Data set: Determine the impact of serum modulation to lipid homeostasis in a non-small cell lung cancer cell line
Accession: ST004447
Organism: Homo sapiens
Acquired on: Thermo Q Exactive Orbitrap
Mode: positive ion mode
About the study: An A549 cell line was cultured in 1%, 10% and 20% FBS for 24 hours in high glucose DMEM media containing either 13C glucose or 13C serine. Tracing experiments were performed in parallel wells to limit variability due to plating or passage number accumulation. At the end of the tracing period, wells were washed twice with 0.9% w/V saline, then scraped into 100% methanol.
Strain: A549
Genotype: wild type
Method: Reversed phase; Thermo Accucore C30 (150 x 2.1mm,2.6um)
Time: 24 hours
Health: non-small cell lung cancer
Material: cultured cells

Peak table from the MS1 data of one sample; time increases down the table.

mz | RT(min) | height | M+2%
616.557 | 19.14 | 1.4e5 | -
361.273 | 19.14 | 1.4e5 | -
1100.273 | 19.14 | 1.1e5 | -
611.539 | 19.15 | 9.5e5 | -
796.522 | 19.15 | 5.1e5 | -
593.555 | 19.15 | 5.1e5 | -
868.660 | 19.15 | 5.0e5 | -
595.561 | 19.15 | 4.9e5 | -
873.677 | 19.15 | 2.8e5 | 86
634.539 | 19.15 | 2.6e5 | -
1115.352 | 19.15 | 2.2e5 | -
316.283 | 19.15 | 2.1e5 | -
599.575 | 19.15 | 1.9e5 | -
877.690 | 19.15 | 1.7e5 | -
742.665 | 19.15 | 1.3e5 | -
684.577 | 19.15 | 1.2e5 | -
468.389 | 19.15 | 1.2e5 | -
535.502 | 19.15 | 1.1e5 | -
584.524 | 19.16 | 4.7e5 | -
870.666 | 19.16 | 3.7e5 | -
591.548 | 19.16 | 3.6e5 | -
799.532 | 19.16 | 2.7e5 | -
552.497 | 19.16 | 2.4e5 | -
1114.353 | 19.16 | 1.8e5 | -
484.282 | 19.16 | 1.4e5 | -
589.479 | 19.16 | 1.4e5 | -
879.697 | 19.16 | 1.3e5 | -
663.566 | 19.17 | 5.8e5 | 30
707.570 | 19.17 | 5.0e5 | -
871.670 | 19.17 | 4.3e5 | -
592.490 | 19.17 | 3.6e5 | -
314.268 | 19.17 | 2.8e5 | -
660.556 | 19.17 | 2.3e5 | -
790.514 | 19.17 | 1.9e5 | -
790.589 | 19.17 | 1.9e5 | -
598.511 | 19.17 | 1.6e5 | -
860.614 | 19.17 | 1.4e5 | -
671.593 | 19.17 | 1.1e5 | -
613.550 | 19.18 | 1.1e6 | 26
618.506 | 19.18 | 3.3e5 | -
578.513 | 19.18 | 2.0e5 | -
778.642 | 19.18 | 1.9e5 | -
765.668 | 19.18 | 1.8e5 | -
669.585 | 19.18 | 1.5e5 | -
619.570 | 19.18 | 1.3e5 | -
726.544 | 19.18 | 1.3e5 | -
537.507 | 19.18 | 1.2e5 | -
524.540 | 19.18 | 1.1e5 | -
704.559 | 19.19 | 3.3e5 | -
610.540 | 19.19 | 3.2e5 | -
800.555 | 19.19 | 1.2e5 | -
691.586 | 19.19 | 1.1e5 | -
893.673 | 19.20 | 5.1e5 | 93
708.574 | 19.20 | 2.0e5 | -
668.522 | 19.20 | 1.8e5 | -
890.663 | 19.21 | 3.9e5 | -
456.441 | 19.21 | 1.2e5 | -
1134.290 | 19.21 | 1.2e5 | -
689.581 | 19.22 | 3.1e5 | -
818.223 | 19.22 | 2.0e5 | -
372.100 | 19.22 | 1.6e5 | -
360.323 | 19.22 | 1.2e5 | -
784.560 | 19.23 | 1.7e5 | -
1130.292 | 19.24 | 2.5e5 | 92
820.221 | 19.24 | 1.3e5 | -
799.595 | 19.25 | 9.4e5 | 45
897.685 | 19.25 | 3.2e5 | -
802.644 | 19.25 | 2.4e5 | -
891.666 | 19.25 | 2.3e5 | -
342.107 | 19.25 | 1.4e5 | -
715.595 | 19.25 | 1.3e5 | -
600.467 | 19.25 | 1.0e5 | -
600.519 | 19.26 | 3.6e5 | -
809.664 | 19.26 | 2.1e5 | -
797.716 | 19.26 | 1.1e5 | -
792.552 | 19.27 | 5.0e5 | -
629.550 | 19.27 | 2.9e5 | -
551.550 | 19.27 | 2.9e5 | -
892.669 | 19.27 | 2.7e5 | -
819.607 | 19.27 | 2.1e5 | -
733.576 | 19.27 | 2.0e5 | -
776.589 | 19.27 | 1.9e5 | -
598.603 | 19.28 | 2.5e5 | -
862.631 | 19.28 | 2.2e5 | -
776.557 | 19.28 | 1.8e5 | -
852.646 | 19.28 | 1.8e5 | -
580.593 | 19.28 | 1.4e5 | -
807.635 | 19.29 | 3.9e5 | 38
703.574 | 19.29 | 3.2e5 | -
566.551 | 19.29 | 3.1e5 | -
758.570 | 19.29 | 2.7e5 | -
712.339 | 19.29 | 2.0e5 | -
855.656 | 19.29 | 1.8e5 | -
730.531 | 19.29 | 1.8e5 | -
601.522 | 19.29 | 1.7e5 | -
898.690 | 19.29 | 1.5e5 | -
419.315 | 19.29 | 1.3e5 | -
805.651 | 19.30 | 2.6e5 | 107
548.540 | 19.30 | 1.5e5 | -
249.133 | 19.30 | 1.2e5 | -
616.565 | 19.30 | 1.2e5 | -
741.562 | 19.31 | 1.9e5 | -
443.340 | 19.31 | 1.1e5 | -
787.685 | 19.32 | 4.6e5 | -
827.654 | 19.32 | 1.7e5 | -
619.570 | 19.32 | 1.2e5 | -
972.249 | 19.32 | 1.1e5 | -
787.592 | 19.32 | 6.7e5 | -
784.585 | 19.32 | 6.5e5 | -
839.620 | 19.32 | 5.7e5 | -
878.583 | 19.32 | 1.8e5 | -
852.587 | 19.32 | 1.2e5 | -
470.259 | 19.32 | 1.2e5 | -
617.564 | 19.32 | 1.1e5 | -
825.667 | 19.33 | 7.9e5 | -
734.606 | 19.33 | 5.4e5 | 21
829.680 | 19.33 | 3.3e5 | -
639.565 | 19.33 | 3.0e5 | -
801.110 | 19.33 | 1.8e5 | -
881.594 | 19.33 | 1.7e5 | -
803.116 | 19.33 | 1.5e5 | -
868.555 | 19.33 | 1.3e5 | -
551.631 | 19.33 | 1.2e5 | -
350.326 | 19.33 | 1.1e5 | -
761.643 | 19.34 | 6.3e5 | -
888.443 | 19.34 | 1.5e5 | -
779.614 | 19.34 | 1.5e5 | -
729.584 | 19.35 | 1.6e5 | -
826.650 | 19.35 | 1.6e5 | -
630.332 | 19.35 | 1.6e5 | -
563.533 | 19.35 | 1.2e5 | -
538.162 | 19.35 | 1.1e5 | -
856.661 | 19.35 | 1.1e5 | -
823.660 | 19.36 | 9.2e5 | -
720.554 | 19.36 | 9.0e5 | 21
829.581 | 19.36 | 4.8e5 | 46
812.102 | 19.36 | 1.2e5 | -
826.630 | 19.37 | 6.2e5 | 38
826.570 | 19.37 | 5.0e5 | 32
723.564 | 19.37 | 4.7e5 | 36
826.670 | 19.37 | 4.3e5 | -
820.628 | 19.37 | 3.0e5 | -
731.590 | 19.37 | 1.5e5 | -
1071.327 | 19.37 | 1.4e5 | -
805.124 | 19.37 | 1.3e5 | -
809.685 | 19.38 | 7.6e5 | -
821.633 | 19.38 | 5.3e5 | -
819.692 | 19.38 | 4.6e5 | 66
728.602 | 19.38 | 2.0e5 | -
848.629 | 19.38 | 1.7e5 | -
727.577 | 19.38 | 1.6e5 | -
726.573 | 19.38 | 1.5e5 | -
634.575 | 19.38 | 1.5e5 | -
822.657 | 19.39 | 8.5e5 | -
807.599 | 19.39 | 1.8e5 | -
837.663 | 19.39 | 1.4e5 | -
833.650 | 19.40 | 9.2e5 | -
778.615 | 19.40 | 4.1e5 | -
762.620 | 19.40 | 3.9e5 | -
614.580 | 19.40 | 1.8e5 | -
822.703 | 19.40 | 1.8e5 | -
322.175 | 19.40 | 1.1e5 | -
866.654 | 19.41 | 4.6e5 | -
691.588 | 19.41 | 2.3e5 | -
804.588 | 19.41 | 2.3e5 | -
616.586 | 19.41 | 2.2e5 | -
809.606 | 19.41 | 1.5e5 | -
906.671 | 19.41 | 1.2e5 | -
924.270 | 19.41 | 1.2e5 | -
620.599 | 19.41 | 1.1e5 | -
614.179 | 19.41 | 1.1e5 | -
773.623 | 19.42 | 7.6e5 | -
612.573 | 19.42 | 2.4e5 | -
777.581 | 19.42 | 1.8e5 | -
618.593 | 19.42 | 1.6e5 | -
784.525 | 19.42 | 1.5e5 | -
552.273 | 19.42 | 1.5e5 | -
615.583 | 19.42 | 1.2e5 | -
484.348 | 19.42 | 1.2e5 | -
716.200 | 19.42 | 1.2e5 | -
864.647 | 19.43 | 7.5e5 | -
774.600 | 19.43 | 7.4e5 | -
763.628 | 19.43 | 5.4e5 | -
781.584 | 19.43 | 3.9e5 | -
790.534 | 19.43 | 3.4e5 | -
614.447 | 19.43 | 2.8e5 | -
784.621 | 19.43 | 2.8e5 | -
689.581 | 19.43 | 2.5e5 | -
825.610 | 19.43 | 2.2e5 | -
763.650 | 19.43 | 1.9e5 | -
613.576 | 19.43 | 1.6e5 | -
872.673 | 19.43 | 1.6e5 | -
815.214 | 19.43 | 1.4e5 | -
533.442 | 19.43 | 1.3e5 | -
241.102 | 19.43 | 1.3e5 | -
535.501 | 19.43 | 1.2e5 | -
496.275 | 19.43 | 1.1e5 | -
778.575 | 19.44 | 6.2e5 | -
827.674 | 19.44 | 5.9e5 | -
823.706 | 19.44 | 2.1e5 | -
